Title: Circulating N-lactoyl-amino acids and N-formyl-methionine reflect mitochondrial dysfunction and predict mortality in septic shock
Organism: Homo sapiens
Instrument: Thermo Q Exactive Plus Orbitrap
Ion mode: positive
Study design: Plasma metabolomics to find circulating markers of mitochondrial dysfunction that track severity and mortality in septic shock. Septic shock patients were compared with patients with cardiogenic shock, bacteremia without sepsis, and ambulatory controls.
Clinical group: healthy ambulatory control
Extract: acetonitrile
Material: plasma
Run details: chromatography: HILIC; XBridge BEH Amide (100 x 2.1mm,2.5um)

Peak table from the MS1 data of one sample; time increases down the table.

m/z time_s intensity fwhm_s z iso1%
446.061 275 5.7e4 5 - -
195.113 275 5.5e4 6 - -
98.919 275 4.1e4 22 - -
279.084 277 2.3e5 4 - -
190.008 277 4.9e4 5 - -
245.037 277 4.3e4 16 - -
356.141 278 2.1e5 11 - -
82.945 278 1.9e5 32 - -
338.236 278 1.9e5 5 - -
350.120 278 1.3e5 10 - -
239.091 278 1.2e5 5 - -
172.071 278 6.1e4 43 - -
195.088 278 3.9e4 17 - -
287.196 279 8.9e5 6 - -
273.121 279 5.2e5 5 - -
249.181 279 4.4e5 5 - -
128.953 279 4.0e5 7 - -
334.159 279 3.8e5 7 - -
236.162 279 2.3e5 5 - -
328.139 279 1.9e5 7 - -
260.149 279 1.7e5 6 - -
158.040 279 1.4e5 6 - -
107.967 279 8.9e4 16 - -
373.169 279 8.1e4 8 - -
258.144 279 7.7e4 5 - -
71.162 279 3.9e4 10 - -
88.076 280 4.2e5 7 - -
74.096 280 3.0e5 37 - -
317.207 280 9.3e4 5 - -
141.065 280 8.9e4 10 - -
182.057 280 8.6e4 10 - -
212.091 280 7.5e4 10 - -
339.037 280 5.9e4 11 - -
187.126 280 4.7e4 17 - -
118.129 281 7.3e5 7 - -
118.102 281 5.3e5 8 - -
118.077 281 3.8e5 8 - -
201.984 281 2.0e5 5 - -
104.118 281 1.2e5 14 - -
212.074 281 7.9e4 6 - -
202.155 283 9.5e5 6 - -
433.031 283 8.0e5 10 - -
449.005 283 1.9e5 10 - -
490.989 283 1.9e5 5 - -
98.096 284 8.9e5 6 - -
177.134 284 3.9e5 5 - -
156.077 284 2.5e5 13 - -
243.984 284 2.2e5 10 - -
104.114 284 2.1e5 11 - -
450.321 284 1.3e5 5 - -
455.075 284 5.1e4 6 - -
91.054 285 8.2e5 4 1 9
643.379 285 6.5e5 6 1 28
648.335 285 4.6e5 7 1 39
244.079 285 3.4e5 10 1 14
670.317 285 2.3e5 5 1 30
807.426 285 1.4e5 5 - -
375.139 285 1.3e5 7 - -
206.028 285 1.2e5 7 - -
626.353 285 1.2e5 5 - -
692.298 285 9.7e4 6 - -
432.311 285 9.7e4 5 - -
147.117 285 8.7e4 7 - -
176.111 285 5.1e4 5 - -
223.055 285 4.9e4 6 - -
76.039 285 3.5e4 10 - -
89.079 285 3.4e4 15 - -
228.010 286 7.6e5 11 1 6
105.104 286 6.9e5 7 - -
427.023 286 5.4e5 8 1 7
799.109 286 3.9e5 8 1 31
148.114 286 3.5e5 8 - -
380.095 286 2.9e5 6 - -
638.052 286 1.7e5 8 - -
258.108 286 1.5e5 5 - -
616.070 286 1.5e5 8 1 17
126.066 286 1.4e5 7 - -
843.073 286 1.2e5 8 1 28
438.234 286 1.2e5 6 - -
185.004 286 1.1e5 8 - -
188.070 286 1.0e5 10 - -
539.186 286 8.1e4 5 - -
402.077 286 8.0e4 5 - -
164.070 286 7.9e4 6 - -
434.034 286 7.5e4 10 - -
821.090 286 6.8e4 6 - -
293.056 286 5.9e4 7 - -
594.087 286 5.7e4 5 - -
217.107 286 4.6e4 13 - -
329.005 286 4.6e4 6 - -
227.079 286 4.3e4 5 - -
184.046 286 4.2e4 24 - -
279.159 286 4.1e4 6 - -
108.044 286 4.1e4 11 - -
359.134 286 3.8e4 5 - -
260.059 286 3.3e4 6 - -
267.058 286 3.3e4 6 - -
95.049 287 7.3e5 7 1 5
226.045 287 5.9e5 7 1 14
204.063 287 5.2e5 6 - -
118.065 287 4.5e5 7 - -
307.026 287 3.8e5 8 - -
121.065 287 2.8e5 7 - -
183.078 287 2.3e5 7 - -
134.118 287 2.1e5 14 - -
190.026 287 1.8e5 6 - -
134.060 287 1.5e5 8 - -
107.049 287 1.4e5 8 - -
348.068 287 1.3e5 8 - -
137.060 287 1.3e5 7 - -
103.054 287 1.3e5 7 - -
150.055 287 1.2e5 6 - -
385.070 287 9.4e4 7 - -
323.000 287 8.2e4 7 - -
201.159 287 8.1e4 7 - -
194.045 287 7.2e4 8 - -
815.081 287 6.8e4 6 - -
216.027 287 6.4e4 6 - -
77.038 287 4.8e4 6 - -
138.066 287 4.7e4 14 - -
148.039 287 4.4e4 8 - -
859.046 287 4.0e4 6 - -
223.107 287 3.9e4 6 - -
104.143 288 1.9e5 11 - -
241.079 288 1.8e5 6 - -
246.095 288 1.7e5 6 - -
221.075 288 1.6e5 6 - -
168.044 288 1.6e5 7 - -
349.073 288 1.4e5 7 - -
495.075 288 1.0e5 6 - -
408.073 288 8.7e4 7 - -
141.040 288 5.9e4 14 - -
194.102 288 5.8e4 9 - -
245.124 288 4.0e4 11 - -
494.078 288 3.9e4 7 - -
385.003 288 3.8e4 6 - -
196.023 290 9.0e5 8 1 5
122.081 290 8.7e5 13 1 5
345.129 290 8.5e5 6 1 17
509.176 290 5.6e5 6 1 25
386.155 290 4.5e5 6 - -
372.066 290 3.9e5 6 - -
328.102 290 3.5e5 6 1 15
391.101 290 2.3e5 6 - -
201.984 290 1.8e5 6 - -
245.947 290 1.7e5 12 - -
169.058 290 1.5e5 5 - -
196.108 290 1.4e5 6 - -
90.091 290 1.3e5 43 - -
187.108 290 1.2e5 13 - -
246.108 290 1.0e5 5 - -
181.046 290 9.3e4 8 - -
306.030 290 8.4e4 7 - -
407.075 290 6.8e4 6 - -
390.105 290 5.6e4 5 - -
146.060 290 5.4e4 19 - -
291.105 290 4.8e4 7 - -
133.097 290 4.7e4 11 - -
146.980 290 3.9e4 17 - -
152.070 291 8.4e5 7 1 10
136.043 291 3.9e5 7 - -
129.066 291 3.5e5 39 - -
110.060 291 3.0e5 7 - -
118.044 291 2.6e5 7 - -
115.061 291 2.2e5 12 - -
162.050 291 2.2e5 11 - -
337.109 291 1.8e5 6 - -
157.097 291 1.8e5 7 - -
475.191 291 1.4e5 5 - -
147.076 291 1.3e5 12 - -
307.095 291 1.1e5 6 - -
170.079 291 1.0e5 8 - -
327.045 291 1.0e5 4 - -
96.081 291 8.5e4 8 - -
485.162 291 8.5e4 5 - -
127.086 291 7.5e4 51 - -
103.087 291 7.3e4 8 - -
159.064 291 6.1e4 9 - -
337.142 291 6.0e4 14 - -
115.050 291 5.8e4 14 - -
277.089 291 5.4e4 6 - -
89.071 291 4.1e4 42 - -
145.061 291 3.6e4 11 - -
118.082 292 9.2e5 7 - -
74.024 292 6.3e5 7 - -
119.083 292 5.9e5 8 - -
98.035 292 2.6e5 11 - -
155.081 292 2.1e5 7 - -
73.078 292 1.5e5 7 - -
118.077 292 1.3e5 6 - -
126.016 292 9.6e4 7 - -
115.095 292 3.9e4 14 - -
212.103 293 5.9e5 7 - -
80.049 293 5.1e5 73 1 8
118.093 293 3.3e5 5 - -
218.150 293 2.2e5 7 - -
118.095 293 1.7e5 8 - -
315.127 293 1.5e5 7 - -
533.110 293 8.4e4 5 - -
601.265 293 6.3e4 5 - -
773.076 294 6.8e5 5 1 17
120.090 294 5.4e5 5 - -
108.011 294 5.0e5 5 - -
493.130 294 4.2e5 5 - -
158.081 294 3.2e5 6 - -
104.082 294 3.1e5 7 - -
130.050 294 2.9e5 8 - -
795.058 294 2.8e5 6 1 24
127.021 294 2.6e5 6 - -
140.071 294 2.1e5 7 - -
618.144 294 2.0e5 5 - -
648.062 294 1.9e5 5 - -
72.083 294 1.9e5 7 - -
143.048 294 1.5e5 6 - -
118.072 294 1.4e5 7 - -
159.113 294 1.4e5 13 - -
817.040 294 1.3e5 6 1 35
127.019 294 1.2e5 6 - -
376.051 294 1.1e5 5 - -
534.038 294 1.1e5 5 - -
607.536 294 1.1e5 5 - -
118.042 294 1.0e5 5 - -
301.118 294 9.2e4 7 - -
228.098 294 8.7e4 5 - -
72.084 294 7.7e4 5 - -
187.071 294 7.5e4 6 - -
368.115 294 6.0e4 5 - -
732.551 294 5.6e4 5 - -
759.571 294 5.4e4 11 1 59
786.597 294 5.0e4 8 - -
286.092 294 4.9e4 5 - -
89.035 294 4.0e4 7 - -
224.095 294 3.8e4 10 - -
327.008 294 3.2e4 12 - -
119.016 296 9.4e5 6 - -
398.033 296 8.8e5 7 1 8
251.036 296 7.1e5 6 - -
300.174 296 6.1e5 6 - -
85.028 296 4.6e5 5 - -
167.048 296 3.8e5 7 - -
273.018 296 3.4e5 7 - -
545.029 296 2.9e5 7 1 19
294.154 296 2.8e5 6 - -
128.070 296 2.4e5 4 - -
670.044 296 2.2e5 5 - -
218.092 296 2.1e5 6 - -
114.055 296 2.0e5 30 - -
397.079 296 1.8e5 6 - -
163.978 296 1.8e5 6 - -
188.128 296 1.3e5 6 - -
692.026 296 1.0e5 7 - -
120.102 296 1.0e5 6 - -
556.020 296 8.7e4 5 - -
482.522 296 7.2e4 5 - -
198.073 296 6.6e4 8 - -
629.519 296 6.0e4 6 - -
146.092 296 5.9e4 12 - -
254.161 296 5.6e4 5 - -
176.092 296 5.5e4 5 - -
134.081 296 5.0e4 8 - -
555.092 296 3.2e4 5 - -
322.156 297 8.4e5 6 1 7
420.015 297 5.7e5 8 - -
316.136 297 4.0e5 6 - -
279.084 297 3.8e5 6 - -
381.105 297 3.7e5 6 1 19
295.000 297 3.4e5 10 - -
441.997 297 2.8e5 7 - -
230.133 297 2.3e5 13 - -
567.011 297 2.1e5 7 - -
588.993 297 1.5e5 4 - -
652.337 297 1.4e5 5 - -
244.111 297 1.3e5 7 - -
839.021 297 1.1e5 6 - -
338.130 297 1.0e5 5 - -
239.091 297 9.4e4 5 - -
861.004 297 9.2e4 4 - -
422.010 297 8.3e4 8 - -
504.503 297 7.4e4 5 - -
321.153 297 6.9e4 7 - -
197.053 297 6.7e4 15 - -
475.063 297 5.9e4 6 - -
457.971 297 5.6e4 6 - -
95.024 297 5.0e4 6 - -
189.031 297 4.9e4 7 - -
146.117 297 4.8e4 13 - -
316.982 298 4.1e5 7 - -
145.049 298 3.9e5 6 - -
185.960 298 3.5e5 5 - -
463.979 298 2.2e5 6 - -
180.102 298 1.0e5 7 - -
147.121 298 8.1e4 6 - -
332.956 298 7.8e4 7 - -
199.001 298 7.4e4 18 - -
374.941 298 6.4e4 7 - -
82.053 298 4.9e4 11 - -
608.312 299 6.2e5 7 1 30
206.136 299 4.7e5 7 - -
205.121 299 4.7e5 7 - -
104.992 299 3.4e5 8 - -
410.257 299 2.5e5 5 - -
167.031 299 2.3e5 8 - -
208.139 299 1.9e5 6 - -
410.063 299 1.4e5 5 - -
242.079 299 8.3e4 5 - -
279.159 299 5.8e4 24 - -
613.267 299 5.0e4 5 - -
246.095 300 7.4e5 6 - -
95.060 300 2.6e5 7 - -
230.152 300 2.2e5 5 - -
82.065 300 1.8e5 8 - -
268.089 300 1.0e5 4 - -
184.058 300 7.7e4 5 - -
214.090 300 6.1e4 8 - -
116.077 302 9.1e5 9 1 16
84.081 302 6.4e5 9 1 6
116.028 302 5.2e5 5 - -
116.080 302 4.5e5 6 - -
116.111 302 4.4e5 7 - -
564.286 302 3.8e5 6 1 24
228.086 302 2.8e5 6 - -
197.090 302 2.8e5 6 - -
458.137 302 2.6e5 5 - -
251.136 302 2.6e5 5 - -
307.007 302 4.3e4 7 - -
195.074 303 9.1e5 6 - -
204.030 303 5.1e5 8 - -
156.073 303 5.0e5 5 - -
208.094 303 4.6e5 5 - -
153.063 303 2.8e5 5 - -
430.161 303 2.1e5 11 - -
231.134 303 2.0e5 5 - -
98.060 303 1.6e5 14 - -
217.056 303 1.6e5 5 - -
226.012 303 1.6e5 6 - -
188.176 303 1.4e5 24 - -
419.103 303 1.3e5 7 - -
263.056 303 1.1e5 8 - -
99.067 303 1.1e5 15 - -
386.124 303 8.9e4 12 - -
425.124 303 8.5e4 13 - -
330.098 303 8.3e4 16 - -
71.072 303 4.6e4 7 - -
131.081 304 6.7e5 7 - -
175.108 304 6.2e5 7 - -
199.069 304 6.1e5 6 - -
414.094 304 3.7e5 6 - -
158.092 304 3.6e5 6 - -
212.103 304 3.4e5 6 - -
225.067 304 3.0e5 7 - -
200.035 304 3.0e5 6 - -
359.124 304 3.0e5 18 1 17
228.010 304 1.9e5 12 - -
501.198 304 1.5e5 8 - -
408.073 304 1.3e5 8 - -
307.065 304 1.2e5 5 - -
572.235 304 8.5e4 10 - -
224.043 304 8.0e4 8 - -
411.049 304 8.0e4 9 - -
388.132 304 7.4e4 9 - -
119.085 304 6.3e4 22 - -
261.076 304 6.0e4 7 - -
135.080 304 5.2e4 35 - -
167.074 305 5.8e5 9 - -
145.097 305 4.7e5 11 - -
219.026 305 4.2e5 19 - -
249.096 305 3.2e5 11 - -
391.101 305 2.2e5 15 - -
383.115 305 2.0e5 11 - -
359.135 305 1.9e5 11 - -
547.103 305 1.8e5 9 - -
221.042 305 1.7e5 5 - -
520.259 305 1.5e5 5 - -
176.128 305 1.5e5 6 - -
394.152 305 1.4e5 10 - -
360.069 305 1.4e5 3 - -
311.074 305 1.3e5 5 - -
288.086 305 9.9e4 9 - -
142.086 305 8.8e4 21 - -
477.212 305 8.8e4 31 - -
349.110 305 8.7e4 14 - -
289.071 305 8.7e4 15 - -
227.044 305 8.2e4 13 - -
457.161 305 7.9e4 16 - -
195.121 305 7.1e4 24 - -
361.020 305 6.0e4 11 - -
136.076 306 7.6e5 5 - -
161.128 306 6.1e5 11 - -
118.122 306 5.5e5 18 - -
169.058 306 4.2e5 6 - -
227.083 306 3.3e5 13 - -
174.124 306 3.2e5 7 - -
396.126 306 2.7e5 13 - -
228.975 306 2.5e5 6 - -
283.140 306 2.0e5 5 - -
102.055 306 1.8e5 25 - -
221.063 306 1.8e5 8 - -
219.047 306 1.4e5 7 - -
217.118 306 1.3e5 9 - -
413.096 306 1.1e5 15 - -
